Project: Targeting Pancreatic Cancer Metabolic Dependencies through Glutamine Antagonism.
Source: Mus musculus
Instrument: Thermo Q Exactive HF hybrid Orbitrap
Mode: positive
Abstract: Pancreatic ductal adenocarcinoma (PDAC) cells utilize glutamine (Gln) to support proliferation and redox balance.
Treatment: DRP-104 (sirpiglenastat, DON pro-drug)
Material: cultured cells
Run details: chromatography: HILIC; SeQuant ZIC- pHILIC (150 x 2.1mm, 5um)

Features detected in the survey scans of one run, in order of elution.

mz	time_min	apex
214.0983	19.34	1.4e5
212.1509	19.34	8.8e4
212.0406	19.34	5.2e4
78.0146	19.34	4.4e4
154.1298	19.34	4.1e4
78.0370	19.34	4.1e4
168.0687	19.41	7.2e4
121.9163	19.47	5.4e4
78.0378	19.49	4.0e4
212.0403	19.54	5.5e4
767.2572	19.58	3.7e4
445.1631	19.60	6.0e4
252.1624	19.65	6.6e4
121.9165	19.70	3.9e4
193.0947	19.76	4.5e4
121.9128	19.83	4.4e4
198.9435	19.85	3.7e4
121.9367	19.88	3.7e4
88.0762	19.94	1.9e5
121.9149	19.94	5.3e4
121.8930	19.96	4.0e4
242.9068	20.01	4.8e4
86.0606	20.01	4.5e4
121.9161	20.05	7.1e4
212.1498	20.05	6.6e4
78.0259	20.05	4.3e4
710.2194	20.05	3.9e4
78.0372	20.10	4.5e4
618.0718	20.10	3.8e4
130.0974	20.14	1.8e5
175.0775	20.14	8.3e4
78.0145	20.14	6.4e4
121.9385	20.14	6.0e4
78.0267	20.14	5.5e4
262.9062	20.14	4.4e4
160.1808	20.16	6.8e4
78.0379	20.16	6.7e4
709.9311	20.16	6.2e4
175.1598	20.19	6.8e4
121.9177	20.19	5.9e4
121.8946	20.21	5.8e4
75.0761	20.21	5.3e4
70.0658	20.21	5.2e4
710.0756	20.21	4.5e4
167.1035	20.23	2.9e5
386.2053	20.23	2.5e5
116.0707	20.23	2.0e5
103.9557	20.23	1.5e5
229.0907	20.23	9.4e4
121.8930	20.23	7.5e4
219.0823	20.23	7.0e4
121.9369	20.23	6.7e4
710.3626	20.23	4.1e4
185.2178	20.23	3.8e4
158.0923	20.25	2.3e5
185.1721	20.25	1.5e5
212.1507	20.25	9.0e4
228.1955	20.25	6.7e4
138.1052	20.27	2.8e5
207.1090	20.27	2.4e5
187.1311	20.27	1.3e5
121.9163	20.27	7.2e4
78.0148	20.27	5.9e4
121.9395	20.27	5.1e4
194.0844	20.29	9.0e4
193.1336	20.29	4.1e4
122.0845	20.31	1.7e5
121.9140	20.31	8.8e4
121.8921	20.31	7.1e4
184.5320	20.31	4.1e4
185.7250	20.31	3.8e4
197.1006	20.34	1.7e5
78.0370	20.34	7.6e4
78.0256	20.34	5.5e4
487.6646	20.34	4.6e4
121.9153	20.36	8.2e4
212.0380	20.36	7.3e4
75.0761	20.36	7.0e4
186.1331	20.38	1.3e5
185.0807	20.38	1.2e5
175.0760	20.38	7.8e4
78.0151	20.38	5.2e4
229.1167	20.38	4.7e4
121.9383	20.40	5.5e4
70.0658	20.40	4.9e4
185.1731	20.42	1.2e5
121.8929	20.42	6.1e4
78.0367	20.42	6.0e4
103.9557	20.44	1.3e5
213.0950	20.44	1.0e5
212.0336	20.44	5.1e4
78.0370	20.46	5.1e4
78.0257	20.46	4.8e4
113.0711	20.46	4.2e4
185.0823	20.48	9.8e4
257.9321	20.48	5.6e4
185.1716	20.51	7.6e4
121.9368	20.51	6.2e4
123.0404	20.51	4.0e4
244.1902	20.53	4.0e4
